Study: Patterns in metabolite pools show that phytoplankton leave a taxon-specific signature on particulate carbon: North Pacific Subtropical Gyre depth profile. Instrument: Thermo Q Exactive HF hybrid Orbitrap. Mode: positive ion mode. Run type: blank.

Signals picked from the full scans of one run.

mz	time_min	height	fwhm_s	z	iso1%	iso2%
232.097	5.96	1.0e5	3	-	-	-
185.558	5.97	6.6e4	3	-	-	-
136.062	5.97	5.3e5	1	-	-	-
141.047	5.97	2.9e5	1	-	-	-
127.039	5.97	1.5e5	1	-	-	-
231.116	5.97	1.4e5	1	-	-	-
96.045	5.97	9.9e4	1	-	-	-
126.055	5.97	9.6e4	3	-	-	-
216.096	5.97	7.7e4	19	-	-	-
558.313	5.98	6.7e4	3	-	-	-
268.107	5.98	1.4e5	3	2	24	-
276.093	5.98	5.2e4	3	-	-	-
515.211	6.00	1.2e5	10	1	25	-
171.035	6.00	8.0e4	242	-	-	-
538.287	6.00	2.0e5	8	1	25	-
475.218	6.00	1.2e5	7	1	27	-
220.133	6.01	1.9e5	3	-	-	-
216.097	6.01	6.7e4	14	-	-	-
510.255	6.01	6.6e4	7	-	-	-
150.085	6.01	5.1e4	10	-	-	-
490.265	6.03	4.7e4	2	-	-	-
565.287	6.03	5.1e4	3	-	-	-
140.021	6.04	2.2e5	417	-	-	-
610.345	6.05	1.5e5	9	1	37	-
587.269	6.05	1.2e5	10	1	34	-
322.400	6.05	1.2e5	4	-	-	-
168.484	6.05	9.8e4	3	-	-	-
285.400	6.05	7.5e4	3	-	-	-
411.163	6.05	5.1e4	6	-	-	-
345.861	6.05	3.2e5	3	2	23	-
531.244	6.05	1.4e5	10	-	-	-
531.845	6.05	9.5e4	3	-	-	-
269.912	6.05	7.7e4	4	-	-	-
434.239	6.05	7.6e4	9	-	-	-
547.276	6.05	6.0e4	10	-	-	-
367.270	6.05	5.9e4	6	-	-	-
287.397	6.06	4.2e5	3	2	18	-
362.348	6.06	1.1e5	3	-	-	-
384.296	6.06	8.8e4	6	-	-	-
325.348	6.06	7.6e4	3	-	-	-
301.888	6.06	6.9e4	3	-	-	-
611.740	6.06	6.4e4	3	-	-	-
506.834	6.06	6.2e4	3	-	-	-
249.939	6.06	5.9e4	3	-	-	-
389.251	6.06	4.9e4	6	-	-	-
392.192	6.06	4.8e4	4	-	-	-
149.956	6.06	4.6e4	4	-	-	-
170.470	6.07	5.4e5	4	-	-	-
158.962	6.07	3.7e5	45	-	-	-
508.829	6.07	3.3e5	3	1	21	-
227.983	6.07	3.3e5	37	-	-	-
155.994	6.07	3.1e5	332	-	-	-
190.983	6.07	3.1e5	4	-	-	-
270.910	6.07	3.1e5	3	-	-	-
181.015	6.07	3.0e5	3	-	-	-
184.986	6.07	2.8e5	2	-	-	-
144.982	6.07	2.7e5	8	-	-	-
228.933	6.07	2.3e5	3	-	-	-
275.889	6.07	2.3e5	3	-	-	-
141.984	6.07	2.1e5	3	-	-	-
198.017	6.07	2.1e5	3	-	-	-
181.988	6.07	2.1e5	12	-	-	-
111.522	6.07	1.8e5	4	-	-	-
536.824	6.07	1.7e5	3	1	23	-
302.886	6.07	1.6e5	3	-	-	-
132.035	6.07	1.6e5	3	-	-	-
226.012	6.07	1.4e5	3	-	-	-
266.884	6.07	1.3e5	3	-	-	-
186.956	6.07	1.3e5	37	-	-	-
494.812	6.07	1.3e5	3	-	-	-
490.818	6.07	1.2e5	3	-	-	-
113.017	6.07	1.2e5	4	-	-	-
197.993	6.07	1.1e5	36	-	-	-
344.863	6.07	1.1e5	3	-	-	-
304.385	6.07	1.1e5	3	-	-	-
146.980	6.07	1.1e5	7	-	-	-
186.981	6.07	1.1e5	2	-	-	-
183.010	6.07	1.1e5	3	-	-	-
137.988	6.07	1.0e5	9	-	-	-
111.520	6.07	1.0e5	3	-	-	-
286.399	6.07	9.5e4	3	-	-	-
153.011	6.07	9.4e4	44	-	-	-
90.508	6.07	9.0e4	4	-	-	-
215.983	6.07	8.3e4	3	-	-	-
115.964	6.07	7.9e4	3	-	-	-
535.839	6.07	7.7e4	3	-	-	-
133.530	6.07	7.6e4	5	-	-	-
112.520	6.07	7.2e4	1	-	-	-
207.018	6.07	6.7e4	3	-	-	-
467.802	6.07	6.5e4	3	-	-	-
160.984	6.07	6.5e4	3	-	-	-
197.048	6.07	6.5e4	1	-	-	-
211.004	6.07	6.3e4	10	-	-	-
169.472	6.07	6.0e4	3	-	-	-
212.446	6.07	5.5e4	3	-	-	-
481.818	6.07	5.3e4	3	-	-	-
133.033	6.07	5.1e4	1	-	-	-
228.008	6.07	4.9e4	3	-	-	-
450.270	6.07	7.2e4	9	-	-	-
340.916	6.07	5.4e4	4	-	-	-
98.014	6.07	5.0e4	59	-	-	-
167.982	6.08	5.2e4	39	-	-	-
621.276	6.08	7.7e4	10	-	-	-
839.356	6.08	5.9e4	15	-	-	-
427.196	6.08	5.6e4	11	-	-	-
617.281	6.08	5.3e4	16	-	-	-
374.141	6.08	4.8e4	9	-	-	-
338.131	6.09	1.3e5	7	-	-	-
582.313	6.09	6.3e4	9	-	-	-
750.327	6.09	5.5e4	15	-	-	-
677.303	6.09	5.0e4	12	-	-	-
789.317	6.09	4.8e4	16	-	-	-
136.062	6.09	5.6e5	1	-	-	-
141.047	6.09	3.1e5	1	-	-	-
127.039	6.09	1.9e5	1	-	-	-
99.045	6.09	1.9e5	3	-	-	-
619.297	6.09	1.7e5	8	1	31	-
231.116	6.09	1.4e5	2	-	-	-
110.061	6.09	9.3e4	2	-	-	-
679.319	6.09	7.6e4	8	-	-	-
259.148	6.09	6.3e4	2	-	-	-
346.117	6.09	5.1e4	7	-	-	-
325.126	6.10	4.1e5	3	1	16	-
348.202	6.10	4.0e5	2	1	14	-
303.144	6.10	1.7e5	3	1	17	-
767.334	6.10	1.7e5	16	-	-	-
608.329	6.10	1.1e5	8	1	38	-
585.253	6.10	7.6e4	9	-	-	-
545.260	6.10	6.0e4	9	-	-	-
821.345	6.10	4.9e4	16	-	-	-
856.382	6.10	4.9e4	12	-	-	-
403.646	6.10	4.9e4	14	-	-	-
670.366	6.11	4.3e5	9	-	-	-
637.308	6.11	1.9e5	9	1	23	-
566.282	6.11	1.5e5	9	1	33	-
549.255	6.11	1.4e5	9	1	31	-
784.361	6.11	1.3e5	15	1	39	-
332.131	6.11	1.0e5	7	2	37	-
659.290	6.11	9.8e4	8	1	40	-
571.237	6.11	8.5e4	16	-	-	-
528.266	6.11	7.9e4	3	-	-	-
631.259	6.11	6.2e4	9	-	-	-
439.155	6.11	5.2e4	15	-	-	-
682.365	6.11	5.2e4	8	-	-	-
294.104	6.11	5.0e4	9	-	-	-
654.334	6.11	1.8e5	8	1	33	-
691.319	6.11	5.0e4	8	-	-	-
689.301	6.11	4.6e4	17	-	-	-
642.334	6.12	1.8e5	9	-	-	-
648.293	6.12	1.1e5	9	-	-	-
403.144	6.12	1.1e5	17	-	-	-
368.142	6.12	6.5e4	8	-	-	-
371.171	6.12	4.7e4	9	-	-	-
726.356	6.12	4.7e4	12	-	-	-
714.356	6.14	6.8e4	9	-	-	-
605.281	6.14	1.1e5	10	1	29	-
640.319	6.14	7.3e4	9	-	-	-
647.290	6.15	3.3e5	10	-	-	-
607.297	6.15	1.8e5	9	1	27	-
625.308	6.15	1.6e5	8	-	-	-
141.047	6.15	1.4e5	2	-	-	-
645.274	6.15	1.3e5	10	1	30	-
749.324	6.15	1.3e5	17	-	-	-
199.030	6.15	9.6e4	253	-	-	-
697.329	6.15	7.6e4	9	1	37	-
719.312	6.15	6.5e4	11	-	-	-
709.329	6.15	6.1e4	11	-	-	-
643.338	6.15	6.1e4	8	-	-	-
202.144	6.15	5.9e4	4	-	-	-
340.117	6.15	5.5e4	7	-	-	-
768.338	6.15	6.3e4	17	-	-	-
665.303	6.15	5.1e4	11	-	-	-
668.350	6.16	1.6e5	9	1	29	-
671.369	6.16	1.6e5	8	-	-	-
411.130	6.16	5.8e4	15	-	-	-
480.245	6.17	1.0e5	9	-	-	-
509.280	6.17	7.9e4	10	-	-	-
463.218	6.17	5.9e4	7	-	-	-
682.329	6.17	5.4e4	12	-	-	-
136.062	6.20	3.7e5	1	-	-	-
141.047	6.20	2.4e5	1	-	-	-
144.138	6.20	1.1e5	5	-	-	-
201.150	6.20	8.8e4	56	-	-	-
111.537	6.20	5.1e4	4	-	-	-
392.192	6.21	1.2e5	2	-	-	-
650.302	6.21	4.8e4	20	-	-	-
397.148	6.21	1.2e5	2	-	-	-
586.308	6.21	8.9e4	3	1	35	-
236.165	6.21	7.8e4	3	-	-	-
420.223	6.21	7.6e4	3	-	-	-
633.276	6.21	7.1e4	20	-	-	-
508.276	6.22	2.8e5	11	-	-	-
303.884	6.22	1.6e5	2	-	-	-
231.116	6.22	1.5e5	1	-	-	-
445.207	6.22	8.7e4	11	1	21	-
295.154	6.22	6.9e4	4	-	-	-
287.397	6.22	6.2e4	2	-	-	-
126.055	6.22	6.0e4	4	-	-	-
170.469	6.22	7.4e4	2	-	-	-
485.200	6.23	1.4e5	10	1	22	-
